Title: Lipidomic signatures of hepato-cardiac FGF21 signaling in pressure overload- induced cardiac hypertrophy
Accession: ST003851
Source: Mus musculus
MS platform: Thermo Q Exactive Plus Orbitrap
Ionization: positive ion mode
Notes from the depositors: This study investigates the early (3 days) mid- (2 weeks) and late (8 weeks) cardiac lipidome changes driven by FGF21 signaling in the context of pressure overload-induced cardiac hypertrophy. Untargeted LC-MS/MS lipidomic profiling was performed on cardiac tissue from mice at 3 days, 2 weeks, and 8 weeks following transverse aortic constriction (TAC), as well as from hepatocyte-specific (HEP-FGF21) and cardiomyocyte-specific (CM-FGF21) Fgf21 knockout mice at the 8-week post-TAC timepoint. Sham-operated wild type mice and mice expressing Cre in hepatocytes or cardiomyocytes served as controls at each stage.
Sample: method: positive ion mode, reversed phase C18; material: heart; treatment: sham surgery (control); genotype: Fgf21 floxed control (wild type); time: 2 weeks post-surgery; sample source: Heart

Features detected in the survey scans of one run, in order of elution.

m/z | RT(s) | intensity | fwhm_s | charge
456.3939 | 56 | 9.4e4 | 9 | -
313.2368 | 56 | 7.9e4 | 15 | -
472.3411 | 58 | 2.0e6 | 6 | -
205.0855 | 58 | 1.0e6 | 8 | -
484.3834 | 58 | 5.0e5 | 8 | -
376.3561 | 58 | 3.4e5 | 10 | -
298.2732 | 58 | 3.4e5 | 14 | -
466.3517 | 58 | 3.4e5 | 8 | -
200.2005 | 58 | 2.8e5 | 8 | -
385.2727 | 58 | 2.8e5 | 9 | -
408.3939 | 58 | 1.2e5 | 14 | -
436.3413 | 58 | 9.2e4 | 31 | -
446.3825 | 58 | 8.2e4 | 12 | -
316.3201 | 58 | 8.2e4 | 8 | -
494.3230 | 60 | 1.6e6 | 8 | 1
418.3517 | 60 | 1.4e6 | 8 | 1
355.2832 | 60 | 1.2e6 | 8 | 1
314.3044 | 60 | 8.9e5 | 8 | -
571.3575 | 60 | 5.7e5 | 6 | -
396.3314 | 60 | 5.3e5 | 6 | -
432.3670 | 60 | 4.9e5 | 12 | -
184.0730 | 60 | 4.0e5 | 8 | -
417.3323 | 60 | 3.5e5 | 8 | -
242.2835 | 60 | 3.1e5 | 10 | -
184.0711 | 60 | 2.4e5 | 10 | -
400.3043 | 60 | 2.4e5 | 8 | -
542.4250 | 60 | 2.2e5 | 12 | -
357.2989 | 60 | 2.0e5 | 8 | -
431.3466 | 60 | 1.6e5 | 8 | -
356.2788 | 60 | 1.5e5 | 10 | -
482.4196 | 60 | 1.4e5 | 12 | -
452.3935 | 60 | 9.2e4 | 26 | -
187.1803 | 60 | 8.1e4 | 84 | -
722.5036 | 62 | 1.2e6 | 6 | -
542.3206 | 62 | 1.1e6 | 8 | 1
588.3133 | 62 | 4.5e5 | 8 | -
504.5747 | 62 | 2.0e5 | 8 | 2
336.3095 | 62 | 1.7e5 | 12 | -
339.2881 | 62 | 1.7e5 | 10 | -
372.3459 | 62 | 1.6e5 | 12 | -
498.3994 | 62 | 1.5e5 | 11 | -
151.0962 | 62 | 8.9e4 | 25 | -
300.1442 | 62 | 7.7e4 | 274 | -
482.3230 | 65 | 1.2e6 | 8 | -
474.3565 | 65 | 6.3e5 | 6 | -
672.4310 | 65 | 5.0e5 | 8 | 3
504.8256 | 65 | 2.6e5 | 8 | -
343.3309 | 65 | 1.8e5 | 8 | -
1008.1423 | 65 | 1.3e5 | 8 | 2
370.3308 | 65 | 1.0e5 | 15 | -
468.3674 | 67 | 2.0e6 | 12 | 1
546.3549 | 67 | 1.9e6 | 8 | 1
736.4833 | 67 | 1.2e6 | 6 | 1
303.2310 | 67 | 5.6e5 | 8 | -
258.2785 | 67 | 2.4e5 | 9 | -
227.2001 | 67 | 1.4e5 | 10 | -
384.3461 | 67 | 1.0e5 | 11 | -
287.2362 | 67 | 9.9e4 | 9 | -
692.4576 | 68 | 1.8e6 | 6 | 1
530.4044 | 68 | 5.9e5 | 7 | -
305.2468 | 68 | 5.6e5 | 10 | 1
430.3509 | 68 | 2.9e5 | 7 | -
392.3518 | 68 | 2.7e5 | 8 | -
618.4205 | 68 | 2.7e5 | 4 | -
508.3392 | 68 | 2.3e5 | 8 | -
350.3047 | 68 | 1.7e5 | 10 | -
496.4196 | 68 | 1.0e5 | 30 | -
737.5664 | 68 | 9.7e4 | 8 | -
412.3417 | 70 | 1.4e6 | 7 | 1
300.2891 | 70 | 1.2e6 | 6 | 1
486.3785 | 70 | 1.1e6 | 6 | 1
282.2786 | 70 | 6.8e5 | 6 | -
574.3945 | 70 | 4.0e5 | 4 | -
500.3936 | 70 | 2.7e5 | 6 | -
528.4254 | 70 | 2.6e5 | 6 | -
531.3193 | 70 | 2.3e5 | 7 | -
195.1224 | 70 | 1.9e5 | 20 | -
636.3869 | 70 | 1.9e5 | 4 | -
470.3834 | 70 | 1.1e5 | 6 | -
384.3941 | 70 | 1.1e5 | 26 | -
584.4725 | 70 | 8.1e4 | 6 | -
186.0438 | 70 | 8.0e4 | 100 | -
414.3210 | 71 | 2.1e6 | 6 | 1
530.3681 | 71 | 5.0e5 | 6 | -
456.3679 | 71 | 4.0e5 | 6 | -
397.2946 | 71 | 3.9e5 | 6 | -
688.5199 | 71 | 2.0e5 | 6 | -
604.3603 | 71 | 1.9e5 | 14 | -
604.4405 | 71 | 1.6e5 | 6 | -
632.4360 | 71 | 1.6e5 | 8 | -
500.3710 | 71 | 8.8e4 | 12 | -
370.2945 | 73 | 1.5e6 | 6 | -
567.3635 | 73 | 8.2e5 | 9 | 2
644.4937 | 73 | 2.5e5 | 10 | -
227.1273 | 73 | 1.4e5 | 10 | -
324.2890 | 73 | 1.3e5 | 4 | -
790.5876 | 73 | 1.2e5 | 11 | -
543.3417 | 74 | 1.4e6 | 8 | -
284.3304 | 74 | 8.0e5 | 7 | -
486.3426 | 74 | 3.4e5 | 7 | -
600.4669 | 74 | 2.5e5 | 7 | -
588.4108 | 74 | 2.0e5 | 8 | -
746.5613 | 74 | 1.5e5 | 12 | -
514.3739 | 74 | 1.1e5 | 15 | -
572.3701 | 74 | 1.0e5 | 12 | -
206.1022 | 74 | 8.1e4 | 262 | -
580.3598 | 76 | 1.8e6 | 9 | 1
586.4091 | 76 | 1.7e6 | 8 | -
572.3933 | 76 | 1.3e6 | 8 | -
534.2942 | 76 | 1.0e6 | 8 | -
529.3259 | 76 | 7.7e5 | 8 | -
558.3776 | 76 | 6.2e5 | 8 | -
564.3134 | 76 | 5.2e5 | 8 | 1
184.0730 | 76 | 5.0e5 | 8 | -
594.3754 | 76 | 4.2e5 | 8 | 1
556.4410 | 76 | 4.0e5 | 8 | -
599.2611 | 76 | 3.3e5 | 9 | -
580.2909 | 76 | 3.1e5 | 8 | -
442.3150 | 76 | 2.4e5 | 9 | -
702.5348 | 76 | 2.2e5 | 9 | -
516.3317 | 76 | 2.1e5 | 8 | -
606.3757 | 76 | 2.0e5 | 11 | 1
516.3884 | 76 | 1.7e5 | 10 | -
472.3625 | 76 | 1.1e5 | 15 | -
470.3480 | 76 | 1.0e5 | 15 | -
516.3518 | 78 | 1.7e6 | 6 | 1
302.3045 | 78 | 4.2e5 | 8 | -
512.4149 | 78 | 3.8e5 | 8 | -
616.0488 | 78 | 3.4e5 | 6 | 3
620.3911 | 78 | 3.0e5 | 6 | -
658.5093 | 78 | 2.6e5 | 9 | -
544.3835 | 78 | 2.3e5 | 8 | -
355.2881 | 78 | 1.3e5 | 20 | -
402.3557 | 80 | 9.8e5 | 9 | -
472.3259 | 80 | 9.5e5 | 7 | -
372.3464 | 80 | 9.1e5 | 11 | -
652.4174 | 80 | 5.5e5 | 7 | -
468.3884 | 80 | 5.5e5 | 7 | -
544.3366 | 80 | 4.9e5 | 11 | 1
500.3569 | 80 | 2.4e5 | 6 | -
632.3907 | 80 | 1.9e5 | 7 | -
575.6200 | 80 | 1.7e5 | 7 | -
767.1582 | 80 | 1.6e5 | 9 | 3
622.3706 | 80 | 1.5e5 | 9 | -
167.0128 | 80 | 1.2e5 | 124 | -
575.3693 | 80 | 1.2e5 | 6 | 2
446.3828 | 80 | 1.1e5 | 6 | -
538.3135 | 80 | 9.2e4 | 17 | -
342.3359 | 82 | 2.1e6 | 6 | -
608.3917 | 82 | 9.9e5 | 6 | -
424.3635 | 82 | 4.0e5 | 8 | 1
336.3253 | 82 | 3.8e5 | 8 | -
270.3149 | 82 | 2.5e5 | 8 | -
452.3937 | 82 | 1.2e5 | 19 | -
466.4096 | 82 | 8.6e4 | 6 | -
165.1467 | 82 | 8.0e4 | 274 | -
470.3834 | 83 | 1.1e6 | 7 | 1
480.3079 | 83 | 8.7e5 | 7 | 1
540.3654 | 83 | 4.6e5 | 6 | -
380.3365 | 83 | 2.6e5 | 7 | -
622.4074 | 83 | 1.8e5 | 9 | 1
399.3945 | 83 | 1.8e5 | 6 | -
646.4075 | 83 | 1.6e5 | 8 | -
273.2281 | 83 | 1.6e5 | 59 | -
428.2987 | 83 | 1.1e5 | 6 | -
456.3309 | 83 | 7.8e4 | 7 | -
564.3659 | 85 | 9.0e5 | 6 | 1
352.3206 | 85 | 8.8e5 | 5 | 1
548.3708 | 85 | 4.9e5 | 11 | -
439.4248 | 85 | 4.2e5 | 7 | 1
324.2891 | 85 | 3.5e5 | 4 | -
410.3738 | 85 | 2.2e5 | 5 | -
397.3786 | 85 | 2.0e5 | 5 | -
658.4074 | 85 | 2.0e5 | 7 | -
453.4405 | 85 | 1.7e5 | 5 | -
398.3628 | 85 | 1.6e5 | 9 | -
408.3677 | 85 | 1.5e5 | 7 | -
682.3632 | 86 | 2.1e6 | 5 | 1
654.3320 | 86 | 2.1e6 | 5 | 1
724.4102 | 86 | 1.6e6 | 5 | 1
637.3052 | 86 | 1.3e6 | 5 | 1
738.4256 | 86 | 1.0e6 | 5 | 1
696.3785 | 86 | 9.5e5 | 5 | 1
480.3444 | 86 | 8.8e5 | 5 | 1
681.3428 | 86 | 2.8e5 | 4 | -
695.3581 | 86 | 2.3e5 | 5 | -
554.4260 | 86 | 2.1e5 | 3 | -
336.3102 | 86 | 1.4e5 | 7 | -
530.3685 | 86 | 7.5e4 | 8 | -
319.2839 | 87 | 1.4e5 | 4 | -
364.3406 | 87 | 1.0e5 | 5 | -
666.4340 | 87 | 8.8e4 | 5 | -
464.3730 | 87 | 8.2e4 | 4 | -
510.3995 | 88 | 4.2e5 | 4 | 1
614.4839 | 88 | 2.5e5 | 6 | 1
538.4312 | 88 | 7.6e4 | 4 | -
482.3606 | 89 | 1.3e6 | 5 | 1
520.3400 | 89 | 7.3e5 | 5 | 1
746.5052 | 89 | 1.3e5 | 5 | -
348.3258 | 89 | 1.1e5 | 6 | -
412.3786 | 90 | 8.3e5 | 4 | 1
466.3740 | 90 | 4.7e5 | 5 | 1
570.4580 | 90 | 3.4e5 | 5 | 1
494.4054 | 90 | 1.7e5 | 4 | -
420.3321 | 90 | 1.2e5 | 4 | -
532.3378 | 90 | 1.2e5 | 5 | -
448.3633 | 90 | 7.5e4 | 4 | -
438.2978 | 91 | 1.1e6 | 5 | 1
486.3943 | 91 | 1.4e5 | 4 | -
286.3101 | 92 | 1.8e5 | 18 | 1
660.4239 | 92 | 1.2e5 | 6 | 1
708.9538 | 92 | 4.0e5 | 6 | 2
526.4317 | 92 | 3.5e5 | 5 | 1
422.3477 | 92 | 3.4e5 | 4 | 1
450.3789 | 92 | 2.4e5 | 5 | 1
356.3521 | 92 | 1.9e5 | 5 | 1
702.4793 | 92 | 1.7e5 | 5 | 1
405.3210 | 92 | 8.8e4 | 4 | -
464.3948 | 92 | 7.7e4 | 4 | -
476.3141 | 93 | 3.6e5 | 5 | 1
289.2523 | 93 | 8.9e4 | 4 | -
239.2246 | 93 | 7.8e4 | 26 | -
508.3765 | 94 | 1.5e5 | 6 | 1
468.3089 | 94 | 1.3e5 | 5 | -
482.4055 | 94 | 3.9e5 | 5 | 1
464.3139 | 95 | 4.8e5 | 5 | 1
225.2090 | 95 | 1.7e5 | 23 | -
211.1935 | 95 | 1.5e5 | 25 | -
452.3375 | 95 | 7.6e4 | 10 | -
650.4399 | 97 | 2.7e5 | 7 | 1
658.4532 | 97 | 2.0e5 | 6 | 1
455.3346 | 97 | 1.1e5 | 4 | -
354.3366 | 97 | 1.0e5 | 8 | -
438.3791 | 98 | 3.5e5 | 6 | 1
664.4193 | 98 | 1.1e5 | 5 | 1
686.4397 | 98 | 9.0e4 | 6 | -
432.2876 | 98 | 1.7e5 | 5 | -
372.3835 | 98 | 1.5e5 | 5 | -
760.5786 | 98 | 9.5e4 | 5 | -
710.4435 | 99 | 2.0e5 | 6 | 3
422.3844 | 99 | 1.1e5 | 6 | -
533.3347 | 99 | 1.0e5 | 6 | -
533.0840 | 99 | 8.9e4 | 5 | 2
394.3529 | 100 | 2.3e5 | 5 | 1
716.5527 | 100 | 1.3e5 | 4 | 1
377.3262 | 100 | 8.8e4 | 4 | -
614.4271 | 101 | 1.8e5 | 5 | 1
300.2895 | 102 | 4.8e5 | 4 | 1
624.3877 | 102 | 1.0e5 | 6 | -
672.5261 | 103 | 1.9e5 | 5 | 1
382.3677 | 103 | 1.3e5 | 4 | -
350.3262 | 103 | 1.2e5 | 5 | -
333.2996 | 103 | 8.6e4 | 4 | -
358.3675 | 104 | 2.6e5 | 5 | 1
378.3575 | 104 | 8.3e4 | 7 | -
312.3618 | 104 | 2.4e5 | 5 | 1
628.4988 | 104 | 2.3e5 | 6 | 1
696.4439 | 105 | 2.1e5 | 6 | 1
300.2013 | 105 | 1.5e5 | 270 | -
608.3914 | 106 | 1.1e6 | 7 | 1
195.1224 | 106 | 2.0e5 | 7 | -
626.2949 | 106 | 1.5e5 | 6 | -
582.4230 | 107 | 1.9e6 | 5 | 1
388.3928 | 107 | 1.1e6 | 5 | 1
562.3258 | 107 | 9.2e5 | 5 | 1
1069.7154 | 107 | 8.7e5 | 4 | 1
1059.2191 | 107 | 4.2e5 | 4 | 2
627.4694 | 107 | 3.5e5 | 4 | 1
543.3431 | 107 | 3.3e5 | 4 | 2
608.3223 | 107 | 3.2e5 | 6 | 1
584.4715 | 107 | 3.1e5 | 5 | 1
627.2926 | 107 | 3.1e5 | 6 | 1
184.0730 | 107 | 2.7e5 | 5 | -
592.3444 | 107 | 2.3e5 | 7 | 1
535.3538 | 107 | 2.1e5 | 4 | 2
552.8292 | 107 | 2.1e5 | 5 | 2
568.4077 | 107 | 1.8e5 | 4 | -
570.3992 | 107 | 1.8e5 | 5 | -
552.3297 | 107 | 1.7e5 | 5 | -
657.4800 | 107 | 1.6e5 | 4 | -
617.2638 | 107 | 1.3e5 | 6 | -
805.0250 | 107 | 1.2e5 | 4 | -
614.3398 | 107 | 1.2e5 | 8 | 1
649.2742 | 107 | 1.1e5 | 7 | -
1198.5872 | 107 | 9.8e4 | 5 | -
730.5670 | 107 | 9.5e4 | 4 | -
634.4066 | 107 | 8.8e4 | 5 | -
184.0716 | 107 | 7.9e4 | 6 | -
326.3045 | 108 | 3.5e5 | 5 | 1
622.4071 | 108 | 2.6e5 | 9 | 1
506.3599 | 108 | 2.0e5 | 5 | 1
637.3391 | 108 | 1.0e5 | 6 | -
623.2866 | 108 | 9.7e4 | 6 | -
354.3358 | 109 | 2.9e5 | 5 | -
287.2361 | 109 | 2.0e5 | 8 | -
540.4457 | 110 | 3.4e5 | 4 | 1
336.3252 | 110 | 1.4e5 | 6 | -
399.3940 | 110 | 1.2e5 | 4 | -
686.5407 | 110 | 1.1e5 | 4 | -
723.5300 | 110 | 1.1e5 | 3 | 1
441.4405 | 110 | 1.1e5 | 4 | -
412.3891 | 110 | 9.6e4 | 4 | -
736.4754 | 110 | 8.7e4 | 5 | 1
269.2258 | 110 | 8.0e4 | 3 | -
550.3858 | 111 | 1.3e6 | 5 | 1
767.5561 | 111 | 3.0e5 | 5 | 1
384.2813 | 111 | 1.5e5 | 4 | 2
648.4226 | 111 | 1.3e5 | 5 | 1
362.2682 | 111 | 1.3e5 | 7 | -
256.2630 | 111 | 1.0e5 | 11 | -
430.3878 | 112 | 2.1e6 | 5 | 1
554.1754 | 112 | 3.3e5 | 4 | 1
582.2066 | 112 | 1.9e5 | 4 | -
371.1006 | 112 | 1.8e5 | 4 | -
700.4541 | 112 | 8.0e4 | 7 | -
504.3063 | 113 | 3.6e5 | 6 | 1
566.3453 | 113 | 2.3e5 | 8 | 1
472.3996 | 113 | 2.0e5 | 6 | 1
386.1648 | 113 | 1.5e5 | 4 | -
642.5152 | 113 | 1.3e5 | 5 | -
464.3131 | 113 | 9.3e4 | 5 | -
240.1804 | 113 | 7.6e4 | 132 | -
400.3784 | 114 | 1.2e6 | 4 | 1
440.4096 | 114 | 4.7e5 | 4 | 1
496.4207 | 114 | 3.0e5 | 6 | 1
526.2872 | 114 | 9.3e4 | 6 | -
585.2711 | 115 | 9.9e4 | 3 | -
650.4031 | 115 | 7.6e4 | 7 | -
370.3679 | 116 | 7.9e5 | 4 | 1
854.5553 | 116 | 9.6e4 | 11 | 1
636.4252 | 116 | 7.8e4 | 4 | -
452.3949 | 116 | 3.0e5 | 6 | 1
195.1228 | 116 | 1.8e5 | 17 | -
225.2089 | 116 | 1.4e5 | 10 | -
598.4896 | 116 | 1.3e5 | 5 | -
438.3942 | 116 | 7.7e4 | 4 | -
282.2790 | 118 | 4.3e5 | 5 | 1
767.5578 | 118 | 3.9e5 | 5 | 1
298.3467 | 118 | 1.2e5 | 6 | -
674.4398 | 119 | 1.4e5 | 6 | 1
473.2649 | 119 | 1.3e5 | 17 | -
399.2591 | 120 | 4.3e5 | 5 | 1
713.5855 | 120 | 3.9e5 | 5 | 1
353.2662 | 120 | 3.8e5 | 5 | 1
745.5144 | 120 | 2.6e5 | 5 | -
408.3685 | 120 | 2.2e5 | 5 | -
396.3837 | 120 | 1.7e5 | 10 | 1
686.4399 | 120 | 1.2e5 | 5 | 1
554.4634 | 120 | 1.2e5 | 5 | -
650.4398 | 120 | 1.1e5 | 7 | 1
437.1936 | 120 | 8.1e4 | 4 | -
691.5301 | 121 | 6.9e5 | 4 | 1
415.2369 | 121 | 6.8e5 | 5 | 1
727.6012 | 121 | 4.9e5 | 5 | 1
313.2735 | 121 | 2.9e5 | 5 | 1
331.2844 | 121 | 2.6e5 | 5 | -
425.2224 | 121 | 1.7e5 | 5 | -
533.2804 | 121 | 1.7e5 | 5 | -
714.4736 | 121 | 1.4e5 | 4 | -
714.6059 | 121 | 1.2e5 | 4 | -
483.2245 | 121 | 1.1e5 | 5 | -
726.6047 | 121 | 1.1e5 | 4 | -
852.5394 | 121 | 9.9e4 | 7 | 1
726.4710 | 121 | 9.1e4 | 5 | -
444.4049 | 121 | 7.6e4 | 5 | -
306.1908 | 122 | 8.8e4 | 22 | -
582.4583 | 123 | 1.3e5 | 4 | -
508.3768 | 123 | 1.0e5 | 6 | -
696.5263 | 123 | 9.7e4 | 4 | -
686.5421 | 123 | 9.9e4 | 5 | -
431.3846 | 124 | 1.2e5 | 4 | -
510.4371 | 124 | 1.1e5 | 4 | -
364.3419 | 124 | 1.0e5 | 5 | -
584.3954 | 125 | 2.1e5 | 4 | 1
538.4319 | 125 | 2.0e5 | 4 | 1
652.5002 | 125 | 1.2e5 | 4 | 1
546.3713 | 126 | 3.3e5 | 5 | 1
560.3871 | 126 | 2.4e5 | 4 | 1
642.5156 | 126 | 1.4e5 | 5 | 1
459.2657 | 126 | 1.4e5 | 5 | -
488.4100 | 126 | 1.0e5 | 7 | 1
850.5427 | 126 | 9.1e4 | 8 | 2
504.3247 | 126 | 7.6e4 | 4 | -
510.3916 | 129 | 3.1e5 | 7 | 1
466.4094 | 129 | 1.1e5 | 6 | -
608.4728 | 129 | 1.0e5 | 5 | -
740.3868 | 129 | 8.8e4 | 4 | -
494.4044 | 130 | 2.3e5 | 5 | 1
598.4884 | 130 | 1.5e5 | 5 | 1
560.3689 | 130 | 9.5e4 | 7 | -
522.4357 | 130 | 7.8e4 | 3 | -
466.3288 | 131 | 9.2e5 | 6 | 1
738.4703 | 131 | 1.5e5 | 6 | 1
488.3108 | 131 | 7.5e4 | 6 | -
442.3881 | 132 | 3.2e5 | 9 | 1
195.1227 | 132 | 1.7e5 | 12 | -
554.4631 | 132 | 1.8e5 | 4 | 1
564.4471 | 132 | 1.1e5 | 5 | -
394.2165 | 132 | 1.1e5 | 4 | -
478.4104 | 132 | 1.1e5 | 4 | -
